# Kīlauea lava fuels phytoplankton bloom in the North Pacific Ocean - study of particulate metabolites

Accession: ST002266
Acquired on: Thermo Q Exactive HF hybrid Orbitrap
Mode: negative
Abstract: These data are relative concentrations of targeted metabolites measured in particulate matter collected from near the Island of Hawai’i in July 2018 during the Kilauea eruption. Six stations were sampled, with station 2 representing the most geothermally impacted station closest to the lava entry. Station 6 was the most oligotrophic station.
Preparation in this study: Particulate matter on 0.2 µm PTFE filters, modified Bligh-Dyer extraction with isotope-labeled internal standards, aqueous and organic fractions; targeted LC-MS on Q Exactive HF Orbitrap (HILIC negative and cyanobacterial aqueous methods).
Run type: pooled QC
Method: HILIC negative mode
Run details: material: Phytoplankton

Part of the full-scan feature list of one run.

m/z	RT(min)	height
223.7980	11.64	5.8e4
621.2296	11.66	2.7e5
256.2365	11.66	1.9e5
434.0705	11.66	1.8e5
432.0727	11.66	1.8e5
61.0269	11.66	1.5e5
280.1042	11.66	1.2e5
375.1191	11.66	1.1e5
355.1541	11.66	1.1e5
325.0188	11.66	1.0e5
289.0421	11.66	9.3e4
241.0118	11.66	8.4e4
195.0507	11.66	7.9e4
166.0285	11.66	7.1e4
111.0189	11.66	6.8e4
305.0196	11.66	5.9e4
411.0957	11.66	5.6e4
255.8224	11.66	5.4e4
421.0362	11.67	3.2e5
288.9093	11.67	2.0e5
416.1455	11.67	1.4e5
61.0106	11.67	6.6e4
233.9243	11.67	5.1e4
423.0337	11.69	3.4e5
96.9764	11.69	1.6e5
60.9571	11.69	1.2e5
375.1316	11.69	5.4e4
72.9919	11.70	6.6e4
222.7910	11.70	6.1e4
170.9963	11.72	1.5e5
211.9312	11.72	6.7e4
287.1253	11.74	3.5e5
243.1349	11.74	9.3e4
269.1148	11.74	8.3e4
131.0452	11.75	1.1e5
187.0245	11.75	8.1e4
111.0077	11.75	5.2e4
60.9475	11.77	1.4e5
117.9277	11.77	6.9e4
152.9470	11.77	4.4e4
224.9187	11.78	9.3e4
61.0169	11.80	2.6e5
60.9665	11.80	2.1e5
171.1020	11.80	4.0e4
199.1700	11.81	7.4e4
61.1147	11.83	3.2e5
176.9562	11.83	7.2e4
93.9596	11.83	5.6e4
143.0705	11.83	4.9e4
210.9374	11.83	4.3e4
60.8693	11.85	3.0e5
98.0236	11.85	7.4e4
161.0450	11.85	5.6e4
211.2817	11.85	5.2e4
106.0400	11.86	2.1e5
190.9745	11.86	1.0e5
240.8960	11.86	6.6e4
61.0268	11.88	1.5e5
150.9497	11.88	9.4e4
188.9813	11.88	8.3e4
314.8817	11.88	6.6e4
61.1146	11.89	3.3e5
182.9050	11.89	7.8e4
60.9667	11.91	1.6e5
126.9026	11.92	2.9e5
132.8992	11.92	2.6e5
249.9704	11.92	1.8e5
96.9590	11.92	1.6e5
173.8281	11.92	1.5e5
256.8910	11.94	6.4e4
206.1630	11.94	5.3e4
222.9299	11.96	1.6e5
107.0492	11.96	7.1e4
212.8724	11.96	4.7e4
61.0268	11.97	1.5e5
227.7632	11.97	1.3e5
61.1147	11.99	3.2e5
114.9352	11.99	3.1e5
146.0450	11.99	1.1e5
140.9647	11.99	9.7e4
138.8592	11.99	8.3e4
149.9618	11.99	7.2e4
188.9540	11.99	6.8e4
158.0076	12.00	1.3e5
350.0448	12.00	1.2e5
181.0475	12.00	9.0e4
208.9498	12.02	7.4e4
106.0400	12.04	3.1e5
139.0315	12.04	3.0e5
141.0006	12.04	1.8e5
104.0343	12.04	1.0e5
353.0470	12.05	6.8e4
214.0802	12.07	2.5e5
391.0221	12.07	9.4e4
233.1546	12.07	7.6e4
250.1451	12.07	6.9e4
330.8622	12.07	6.6e4
263.9745	12.07	5.9e4
219.1753	12.07	5.7e4
125.8991	12.08	3.5e5
